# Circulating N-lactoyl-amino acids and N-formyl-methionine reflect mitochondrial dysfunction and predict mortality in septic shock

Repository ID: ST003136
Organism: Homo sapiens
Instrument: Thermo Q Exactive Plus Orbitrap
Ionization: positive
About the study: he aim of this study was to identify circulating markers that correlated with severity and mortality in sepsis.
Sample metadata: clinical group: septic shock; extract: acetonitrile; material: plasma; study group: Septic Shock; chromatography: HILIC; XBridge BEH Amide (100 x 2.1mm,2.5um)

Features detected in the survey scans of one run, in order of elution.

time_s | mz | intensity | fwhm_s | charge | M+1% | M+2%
294 | 99.067 | 1.5e5 | 8 | - | - | -
294 | 137.027 | 1.5e5 | 5 | - | - | -
294 | 176.092 | 1.4e5 | 6 | - | - | -
294 | 283.082 | 1.1e5 | 5 | - | - | -
294 | 247.104 | 1.0e5 | 5 | - | - | -
294 | 674.103 | 5.3e4 | 5 | - | - | -
294 | 147.113 | 5.0e4 | 11 | - | - | -
294 | 117.066 | 4.7e4 | 14 | - | - | -
295 | 773.077 | 1.2e6 | 6 | 1 | 20 | 30
295 | 398.033 | 1.0e6 | 8 | 1 | 8 | 15
295 | 167.048 | 7.4e5 | 6 | - | - | -
295 | 145.134 | 6.2e5 | 6 | - | - | -
295 | 319.107 | 4.7e5 | 13 | 1 | 17 | -
295 | 501.066 | 4.4e5 | 5 | - | - | -
295 | 273.018 | 4.0e5 | 8 | - | - | -
295 | 143.049 | 4.0e5 | 6 | - | - | -
295 | 795.059 | 3.3e5 | 6 | - | - | -
295 | 648.062 | 3.3e5 | 6 | - | - | -
295 | 376.051 | 3.1e5 | 5 | - | - | -
295 | 378.139 | 3.1e5 | 6 | - | - | -
295 | 198.073 | 2.3e5 | 6 | - | - | -
295 | 127.019 | 2.2e5 | 6 | - | - | -
295 | 399.068 | 2.2e5 | 6 | - | - | -
295 | 104.082 | 2.2e5 | 8 | - | - | -
295 | 253.032 | 1.9e5 | 5 | - | - | -
295 | 185.081 | 1.8e5 | 6 | - | - | -
295 | 670.044 | 1.8e5 | 6 | - | - | -
295 | 120.102 | 1.8e5 | 6 | - | - | -
295 | 596.546 | 1.7e5 | 5 | 1 | 39 | -
295 | 188.128 | 1.6e5 | 8 | - | - | -
295 | 218.059 | 1.4e5 | 7 | - | - | -
295 | 169.061 | 1.3e5 | 11 | - | - | -
295 | 361.113 | 1.1e5 | 5 | - | - | -
295 | 260.083 | 9.5e4 | 7 | - | - | -
295 | 128.107 | 8.6e4 | 17 | - | - | -
295 | 146.980 | 8.0e4 | 8 | - | - | -
295 | 110.071 | 7.7e4 | 13 | - | - | -
295 | 471.531 | 7.6e4 | 5 | - | - | -
295 | 539.022 | 6.6e4 | 5 | - | - | -
295 | 92.037 | 5.9e4 | 24 | - | - | -
295 | 89.071 | 5.7e4 | 18 | - | - | -
295 | 115.050 | 5.3e4 | 12 | - | - | -
295 | 133.097 | 5.1e4 | 11 | - | - | -
295 | 111.092 | 4.7e4 | 13 | - | - | -
295 | 159.064 | 4.7e4 | 5 | - | - | -
296 | 132.066 | 5.9e5 | 6 | - | - | -
296 | 294.155 | 4.4e5 | 7 | - | - | -
296 | 316.137 | 4.3e5 | 6 | - | - | -
296 | 545.029 | 2.6e5 | 8 | - | - | -
296 | 163.978 | 2.0e5 | 9 | - | - | -
296 | 300.175 | 1.4e5 | 5 | - | - | -
296 | 817.041 | 1.3e5 | 7 | - | - | -
296 | 231.084 | 1.2e5 | 5 | - | - | -
296 | 184.090 | 1.2e5 | 7 | - | - | -
296 | 381.106 | 9.3e4 | 8 | - | - | -
296 | 216.030 | 9.2e4 | 8 | - | - | -
296 | 143.118 | 8.5e4 | 7 | - | - | -
296 | 195.121 | 6.3e4 | 14 | - | - | -
297 | 199.001 | 8.7e5 | 49 | 1 | 8 | 39
297 | 420.015 | 5.1e5 | 9 | - | - | -
297 | 170.042 | 3.6e5 | 6 | - | - | -
297 | 279.084 | 3.4e5 | 6 | - | - | -
297 | 441.997 | 2.7e5 | 6 | - | - | -
297 | 548.234 | 2.6e5 | 5 | - | - | -
297 | 157.975 | 2.0e5 | 52 | - | - | -
297 | 244.111 | 2.0e5 | 5 | - | - | -
297 | 475.063 | 1.8e5 | 4 | - | - | -
297 | 418.170 | 1.7e5 | 5 | - | - | -
297 | 322.157 | 1.5e5 | 8 | - | - | -
297 | 588.993 | 1.3e5 | 6 | - | - | -
297 | 95.024 | 1.2e5 | 5 | - | - | -
297 | 239.091 | 1.0e5 | 6 | - | - | -
297 | 245.097 | 7.0e4 | 7 | - | - | -
297 | 221.076 | 6.9e4 | 5 | - | - | -
297 | 103.131 | 6.7e4 | 5 | - | - | -
297 | 97.040 | 6.3e4 | 17 | - | - | -
297 | 148.060 | 5.8e4 | 8 | - | - | -
297 | 435.989 | 5.6e4 | 7 | - | - | -
297 | 120.056 | 5.0e4 | 8 | - | - | -
297 | 145.061 | 4.5e4 | 12 | - | - | -
299 | 206.136 | 8.5e5 | 5 | - | - | -
299 | 196.023 | 7.6e5 | 7 | - | - | -
299 | 174.112 | 7.4e5 | 8 | - | - | -
299 | 205.121 | 4.5e5 | 5 | - | - | -
299 | 208.140 | 4.4e5 | 5 | - | - | -
299 | 185.960 | 3.3e5 | 7 | - | - | -
299 | 104.992 | 2.7e5 | 22 | - | - | -
299 | 350.049 | 1.7e5 | 8 | - | - | -
299 | 147.121 | 1.7e5 | 5 | - | - | -
299 | 463.979 | 1.6e5 | 6 | - | - | -
299 | 202.994 | 6.3e4 | 13 | - | - | -
299 | 392.287 | 5.2e4 | 17 | - | - | -
300 | 226.105 | 1.1e6 | 7 | 1 | 8 | -
300 | 146.081 | 6.2e5 | 6 | - | - | -
300 | 252.115 | 4.1e5 | 5 | - | - | -
300 | 230.152 | 3.9e5 | 5 | - | - | -
300 | 316.982 | 3.0e5 | 7 | - | - | -
300 | 167.031 | 2.8e5 | 7 | - | - | -
300 | 149.023 | 2.1e5 | 106 | - | - | -
300 | 241.085 | 1.7e5 | 7 | - | - | -
300 | 249.037 | 1.5e5 | 5 | - | - | -
300 | 201.073 | 1.4e5 | 5 | - | - | -
300 | 390.009 | 1.3e5 | 7 | - | - | -
300 | 168.064 | 1.2e5 | 12 | - | - | -
300 | 406.079 | 7.8e4 | 7 | - | - | -
300 | 197.001 | 7.5e4 | 6 | - | - | -
300 | 347.095 | 6.5e4 | 9 | - | - | -
300 | 211.013 | 6.1e4 | 5 | - | - | -
300 | 96.044 | 4.5e4 | 17 | - | - | -
301 | 167.074 | 8.4e5 | 9 | 1 | 11 | -
301 | 184.058 | 6.6e5 | 5 | - | - | -
301 | 204.030 | 5.6e5 | 7 | - | - | -
301 | 197.090 | 3.6e5 | 5 | - | - | -
301 | 95.060 | 3.5e5 | 6 | - | - | -
301 | 295.000 | 3.0e5 | 9 | - | - | -
301 | 386.124 | 1.4e5 | 13 | - | - | -
301 | 501.199 | 1.3e5 | 12 | - | - | -
301 | 286.119 | 1.2e5 | 7 | - | - | -
301 | 188.176 | 1.0e5 | 15 | - | - | -
301 | 572.235 | 9.9e4 | 9 | - | - | -
301 | 196.094 | 9.7e4 | 6 | - | - | -
301 | 289.071 | 9.1e4 | 12 | - | - | -
301 | 97.076 | 4.3e4 | 13 | - | - | -
302 | 211.069 | 1.1e6 | 5 | - | - | -
302 | 374.035 | 9.6e5 | 7 | 1 | 14 | -
302 | 175.108 | 8.5e5 | 11 | 1 | 9 | -
302 | 251.137 | 7.1e5 | 6 | - | - | -
302 | 195.074 | 6.5e5 | 6 | - | - | -
302 | 231.134 | 6.5e5 | 6 | - | - | -
302 | 140.068 | 6.1e5 | 7 | - | - | -
302 | 212.103 | 5.5e5 | 6 | - | - | -
302 | 84.081 | 5.3e5 | 8 | - | - | -
302 | 359.124 | 4.1e5 | 10 | - | - | -
302 | 307.065 | 3.0e5 | 7 | - | - | -
302 | 418.025 | 2.9e5 | 7 | - | - | -
302 | 408.073 | 2.7e5 | 6 | - | - | -
302 | 255.095 | 2.6e5 | 7 | - | - | -
302 | 430.161 | 2.2e5 | 8 | - | - | -
302 | 115.393 | 2.1e5 | 8 | - | - | -
302 | 433.236 | 1.6e5 | 6 | - | - | -
302 | 359.135 | 1.5e5 | 10 | - | - | -
302 | 230.133 | 1.1e5 | 14 | - | - | -
302 | 263.056 | 1.1e5 | 3 | - | - | -
302 | 330.098 | 1.0e5 | 9 | - | - | -
302 | 267.120 | 1.0e5 | 5 | - | - | -
302 | 230.102 | 7.6e4 | 5 | - | - | -
302 | 281.067 | 7.4e4 | 10 | - | - | -
302 | 265.116 | 6.9e4 | 9 | - | - | -
302 | 227.045 | 6.7e4 | 14 | - | - | -
302 | 215.060 | 5.9e4 | 9 | - | - | -
303 | 158.092 | 8.9e5 | 5 | - | - | -
303 | 145.108 | 7.8e5 | 12 | - | - | -
303 | 211.077 | 7.8e5 | 15 | - | - | -
303 | 398.033 | 5.2e5 | 5 | - | - | -
303 | 157.097 | 3.9e5 | 7 | - | - | -
303 | 227.064 | 3.3e5 | 5 | - | - | -
303 | 115.391 | 3.0e5 | 9 | - | - | -
303 | 224.113 | 2.3e5 | 21 | - | - | -
303 | 189.087 | 2.2e5 | 6 | - | - | -
303 | 98.060 | 2.1e5 | 9 | - | - | -
303 | 219.047 | 1.7e5 | 7 | - | - | -
303 | 136.037 | 1.5e5 | 9 | - | - | -
303 | 334.137 | 1.2e5 | 6 | - | - | -
303 | 71.062 | 1.0e5 | 6 | - | - | -
303 | 219.019 | 1.0e5 | 9 | - | - | -
303 | 388.133 | 9.2e4 | 14 | - | - | -
303 | 71.073 | 6.4e4 | 6 | - | - | -
304 | 145.097 | 8.6e5 | 6 | - | - | -
304 | 528.133 | 5.3e5 | 3 | - | - | -
304 | 187.071 | 5.0e5 | 3 | - | - | -
304 | 177.087 | 4.4e5 | 5 | - | - | -
304 | 395.156 | 3.9e5 | 9 | - | - | -
304 | 390.105 | 3.7e5 | 16 | - | - | -
304 | 116.755 | 3.1e5 | 6 | - | - | -
304 | 396.126 | 2.9e5 | 16 | - | - | -
304 | 178.053 | 2.8e5 | 7 | - | - | -
304 | 108.048 | 2.7e5 | 3 | - | - | -
304 | 249.096 | 2.5e5 | 13 | - | - | -
304 | 403.142 | 2.2e5 | 16 | - | - | -
304 | 288.085 | 1.9e5 | 9 | - | - | -
304 | 176.128 | 1.3e5 | 6 | - | - | -
304 | 146.980 | 1.2e5 | 16 | - | - | -
304 | 128.082 | 9.9e4 | 12 | - | - | -
304 | 242.569 | 9.4e4 | 8 | - | - | -
304 | 180.069 | 9.1e4 | 15 | - | - | -
304 | 266.102 | 8.0e4 | 7 | - | - | -
306 | 174.124 | 1.1e6 | 7 | - | - | -
306 | 264.570 | 9.7e5 | 5 | 2 | 18 | -
306 | 118.122 | 6.3e5 | 9 | - | - | -
306 | 116.029 | 6.3e5 | 9 | - | - | -
306 | 136.076 | 6.3e5 | 12 | - | - | -
306 | 203.061 | 5.2e5 | 16 | - | - | -
306 | 123.044 | 2.2e5 | 10 | - | - | -
306 | 299.062 | 1.9e5 | 7 | - | - | -
306 | 302.072 | 1.4e5 | 10 | - | - | -
306 | 464.052 | 1.0e5 | 7 | - | - | -
306 | 76.039 | 5.7e4 | 34 | - | - | -
307 | 165.055 | 6.3e5 | 12 | - | - | -
307 | 86.060 | 5.8e5 | 6 | - | - | -
307 | 161.128 | 5.7e5 | 17 | - | - | -
307 | 261.088 | 3.2e5 | 15 | - | - | -
307 | 169.058 | 3.1e5 | 3 | - | - | -
307 | 202.956 | 2.3e5 | 14 | - | - | -
307 | 509.163 | 2.2e5 | 5 | - | - | -
307 | 227.083 | 2.0e5 | 15 | - | - | -
307 | 170.079 | 1.8e5 | 9 | - | - | -
307 | 119.049 | 1.5e5 | 9 | - | - | -
307 | 209.059 | 1.4e5 | 9 | - | - | -
307 | 212.092 | 1.4e5 | 13 | - | - | -
307 | 241.130 | 1.3e5 | 6 | - | - | -
307 | 139.050 | 1.2e5 | 14 | - | - | -
307 | 293.086 | 1.2e5 | 12 | - | - | -
307 | 263.994 | 1.0e5 | 5 | - | - | -
307 | 212.041 | 9.7e4 | 10 | - | - | -
307 | 208.972 | 9.0e4 | 12 | - | - | -
307 | 251.103 | 8.3e4 | 13 | - | - | -
307 | 206.122 | 6.7e4 | 7 | - | - | -
308 | 203.044 | 1.0e6 | 15 | - | - | -
308 | 246.091 | 8.3e5 | 7 | - | - | -
308 | 225.047 | 8.3e5 | 15 | - | - | -
308 | 204.087 | 8.3e5 | 6 | - | - | -
308 | 127.039 | 7.3e5 | 7 | - | - | -
308 | 147.076 | 6.7e5 | 17 | - | - | -
308 | 150.077 | 6.2e5 | 5 | - | - | -
308 | 119.016 | 5.3e5 | 9 | - | - | -
308 | 194.048 | 4.4e5 | 12 | - | - | -
308 | 130.050 | 4.2e5 | 19 | - | - | -
308 | 319.107 | 4.0e5 | 5 | - | - | -
308 | 209.064 | 3.5e5 | 15 | - | - | -
308 | 186.076 | 3.4e5 | 6 | - | - | -
308 | 160.060 | 2.9e5 | 8 | - | - | -
308 | 221.113 | 2.9e5 | 6 | - | - | -
308 | 239.106 | 2.8e5 | 10 | - | - | -
308 | 144.982 | 2.7e5 | 16 | - | - | -
308 | 247.060 | 2.3e5 | 13 | - | - | -
308 | 220.118 | 2.0e5 | 6 | - | - | -
308 | 174.957 | 1.9e5 | 12 | - | - | -
308 | 217.118 | 1.7e5 | 16 | - | - | -
308 | 126.055 | 1.7e5 | 8 | - | - | -
308 | 160.025 | 1.5e5 | 10 | - | - | -
308 | 196.082 | 1.4e5 | 10 | - | - | -
308 | 178.071 | 1.4e5 | 8 | - | - | -
308 | 187.079 | 1.3e5 | 14 | - | - | -
308 | 103.050 | 1.3e5 | 25 | - | - | -
308 | 203.139 | 1.3e5 | 6 | - | - | -
308 | 139.988 | 1.2e5 | 10 | - | - | -
308 | 132.088 | 1.2e5 | 12 | - | - | -
308 | 215.983 | 1.1e5 | 9 | - | - | -
308 | 96.044 | 1.0e5 | 14 | - | - | -
308 | 210.078 | 1.0e5 | 13 | - | - | -
308 | 283.116 | 1.0e5 | 7 | - | - | -
308 | 113.034 | 9.7e4 | 7 | - | - | -
308 | 89.035 | 8.1e4 | 12 | - | - | -
308 | 115.087 | 6.4e4 | 15 | - | - | -
308 | 176.038 | 5.4e4 | 8 | - | - | -
309 | 418.126 | 1.1e6 | 5 | 1 | 22 | 42
309 | 554.144 | 6.5e5 | 5 | - | - | -
309 | 375.139 | 6.2e5 | 6 | - | - | -
309 | 177.033 | 4.9e5 | 5 | - | - | -
309 | 242.067 | 4.5e5 | 12 | - | - | -
309 | 166.086 | 3.9e5 | 16 | - | - | -
309 | 203.114 | 3.1e5 | 8 | - | - | -
309 | 380.095 | 3.1e5 | 5 | - | - | -
309 | 271.578 | 2.9e5 | 5 | - | - | -
309 | 438.588 | 2.8e5 | 9 | - | - | -
309 | 115.050 | 2.7e5 | 5 | - | - | -
309 | 133.061 | 2.4e5 | 5 | - | - | -
309 | 150.058 | 2.1e5 | 9 | - | - | -
309 | 275.081 | 2.0e5 | 8 | - | - | -
309 | 185.103 | 1.8e5 | 8 | - | - | -
309 | 87.044 | 1.2e5 | 13 | - | - | -
309 | 210.073 | 1.1e5 | 13 | - | - | -
309 | 81.034 | 1.0e5 | 8 | - | - | -
309 | 398.125 | 7.1e4 | 19 | - | - | -
309 | 261.012 | 5.9e4 | 8 | - | - | -
309 | 185.092 | 5.5e4 | 6 | - | - | -
309 | 113.071 | 4.9e4 | 16 | - | - | -
310 | 312.111 | 1.0e6 | 5 | - | - | -
310 | 89.042 | 8.4e5 | 9 | - | - | -
310 | 163.060 | 8.1e5 | 9 | - | - | -
310 | 97.028 | 7.9e5 | 9 | - | - | -
310 | 161.092 | 7.5e5 | 6 | - | - | -
310 | 249.067 | 6.8e5 | 7 | - | - | -
310 | 151.070 | 6.2e5 | 8 | 1 | 10 | -
310 | 238.074 | 5.2e5 | 5 | - | - | -
310 | 168.096 | 4.1e5 | 12 | - | - | -
310 | 318.131 | 3.5e5 | 5 | - | - | -
310 | 102.045 | 3.5e5 | 9 | - | - | -
310 | 169.080 | 3.4e5 | 9 | - | - | -
310 | 109.029 | 3.2e5 | 9 | - | - | -
310 | 201.044 | 3.2e5 | 36 | - | - | -
310 | 111.055 | 2.6e5 | 15 | - | - | -
310 | 133.059 | 2.3e5 | 9 | - | - | -
310 | 497.127 | 2.2e5 | 7 | - | - | -
310 | 123.055 | 2.2e5 | 6 | - | - | -
310 | 371.125 | 2.2e5 | 5 | - | - | -
310 | 386.146 | 2.0e5 | 8 | - | - | -
310 | 120.081 | 2.0e5 | 12 | - | - | -
310 | 246.145 | 1.9e5 | 6 | - | - | -
310 | 392.105 | 1.7e5 | 16 | - | - | -
310 | 99.044 | 1.7e5 | 8 | - | - | -
310 | 337.142 | 1.6e5 | 13 | - | - | -
310 | 184.133 | 1.5e5 | 6 | - | - | -
310 | 392.166 | 1.3e5 | 9 | - | - | -
310 | 409.112 | 1.2e5 | 10 | - | - | -
310 | 175.071 | 1.2e5 | 6 | - | - | -
310 | 408.179 | 1.0e5 | 9 | - | - | -
310 | 169.060 | 9.8e4 | 12 | - | - | -
310 | 150.086 | 7.9e4 | 18 | - | - | -
310 | 119.082 | 7.9e4 | 14 | - | - | -
310 | 245.139 | 7.9e4 | 11 | - | - | -
310 | 148.060 | 6.8e4 | 8 | - | - | -
310 | 122.027 | 6.0e4 | 11 | - | - | -
311 | 174.113 | 1.1e6 | 6 | - | - | -
311 | 162.076 | 1.1e6 | 14 | 1 | 6 | -
311 | 317.056 | 6.6e5 | 14 | 1 | 15 | -
311 | 436.035 | 6.1e5 | 5 | - | - | -
311 | 144.066 | 4.2e5 | 13 | - | - | -
311 | 474.967 | 3.7e5 | 5 | - | - | -
311 | 275.021 | 3.1e5 | 5 | - | - | -
311 | 126.012 | 3.0e5 | 5 | - | - | -
311 | 365.105 | 3.0e5 | 6 | - | - | -
311 | 476.965 | 2.0e5 | 5 | - | - | -
311 | 291.118 | 1.4e5 | 6 | - | - | -
311 | 149.100 | 1.3e5 | 14 | - | - | -
311 | 273.108 | 1.2e5 | 5 | - | - | -
311 | 269.074 | 1.2e5 | 5 | - | - | -
311 | 415.133 | 1.2e5 | 12 | - | - | -
311 | 88.039 | 8.0e4 | 14 | - | - | -
311 | 209.092 | 7.9e4 | 9 | - | - | -
311 | 109.060 | 7.2e4 | 8 | - | - | -
311 | 243.134 | 6.4e4 | 14 | - | - | -
311 | 214.118 | 5.9e4 | 9 | - | - | -
311 | 126.066 | 5.6e4 | 13 | - | - | -
312 | 498.086 | 9.0e5 | 7 | 1 | 22 | 8
312 | 555.053 | 7.1e5 | 6 | - | - | -
312 | 132.066 | 5.5e5 | 6 | - | - | -
312 | 524.133 | 4.5e5 | 5 | - | - | -
312 | 224.059 | 3.8e5 | 6 | - | - | -
312 | 111.020 | 2.5e5 | 9 | - | - | -
312 | 254.089 | 2.1e5 | 6 | - | - | -
312 | 273.101 | 2.0e5 | 7 | - | - | -
312 | 339.038 | 2.0e5 | 12 | - | - | -
312 | 285.116 | 1.9e5 | 5 | - | - | -
312 | 281.164 | 1.8e5 | 5 | - | - | -
312 | 217.082 | 1.8e5 | 5 | - | - | -
312 | 188.092 | 1.8e5 | 11 | - | - | -
312 | 74.060 | 1.7e5 | 13 | - | - | -
312 | 246.170 | 1.2e5 | 5 | - | - | -
312 | 339.075 | 1.0e5 | 5 | - | - | -
312 | 519.101 | 9.6e4 | 13 | - | - | -
312 | 541.083 | 9.5e4 | 13 | - | - | -
312 | 195.121 | 7.7e4 | 20 | - | - | -
312 | 138.066 | 5.3e4 | 12 | - | - | -
312 | 154.061 | 5.0e4 | 9 | - | - | -
314 | 201.031 | 7.4e5 | 5 | - | - | -
314 | 164.092 | 5.2e5 | 7 | - | - | -
314 | 221.063 | 4.9e5 | 16 | - | - | -
314 | 80.948 | 4.9e5 | 10 | - | - | -
314 | 184.094 | 4.7e5 | 6 | - | - | -
314 | 402.054 | 3.0e5 | 8 | - | - | -
314 | 179.049 | 3.0e5 | 5 | - | - | -
314 | 283.140 | 2.9e5 | 5 | - | - | -
314 | 209.065 | 2.3e5 | 6 | - | - | -
314 | 187.108 | 1.9e5 | 12 | - | - | -
314 | 254.100 | 9.9e4 | 6 | - | - | -
314 | 172.097 | 7.5e4 | 12 | - | - | -
315 | 142.086 | 6.6e5 | 7 | - | - | -
315 | 366.116 | 6.0e5 | 4 | - | - | -
315 | 343.064 | 5.6e5 | 6 | - | - | -
315 | 350.154 | 4.6e5 | 6 | - | - | -
315 | 240.061 | 4.4e5 | 6 | - | - | -
315 | 289.089 | 4.2e5 | 5 | - | - | -
315 | 190.107 | 4.0e5 | 8 | - | - | -
315 | 291.106 | 4.0e5 | 4 | - | - | -
315 | 146.092 | 3.5e5 | 6 | - | - | -
315 | 434.121 | 3.2e5 | 6 | - | - | -
315 | 202.069 | 2.8e5 | 8 | - | - | -
315 | 81.045 | 2.3e5 | 8 | - | - | -
315 | 438.093 | 2.2e5 | 5 | - | - | -
315 | 372.136 | 2.2e5 | 4 | - | - | -
315 | 208.118 | 1.9e5 | 5 | - | - | -
315 | 375.262 | 1.8e5 | 9 | - | - | -
315 | 306.030 | 1.3e5 | 6 | - | - | -
315 | 112.051 | 1.2e5 | 9 | - | - | -
315 | 436.118 | 1.1e5 | 5 | - | - | -
315 | 208.064 | 6.8e4 | 5 | - | - | -
315 | 133.097 | 6.6e4 | 14 | - | - | -
315 | 208.088 | 6.5e4 | 6 | - | - | -
315 | 243.095 | 6.4e4 | 6 | - | - | -
315 | 261.077 | 4.9e4 | 5 | - | - | -
316 | 132.077 | 9.2e5 | 6 | - | - | -
316 | 280.091 | 8.6e5 | 5 | - | - | -
316 | 413.141 | 8.2e5 | 5 | - | - | -
316 | 308.141 | 7.9e5 | 5 | - | - | -
316 | 205.118 | 7.5e5 | 7 | - | - | -
316 | 191.103 | 6.2e5 | 6 | - | - | -
316 | 202.082 | 5.5e5 | 5 | - | - | -
316 | 212.999 | 5.0e5 | 6 | - | - | -
316 | 258.109 | 4.0e5 | 5 | - | - | -
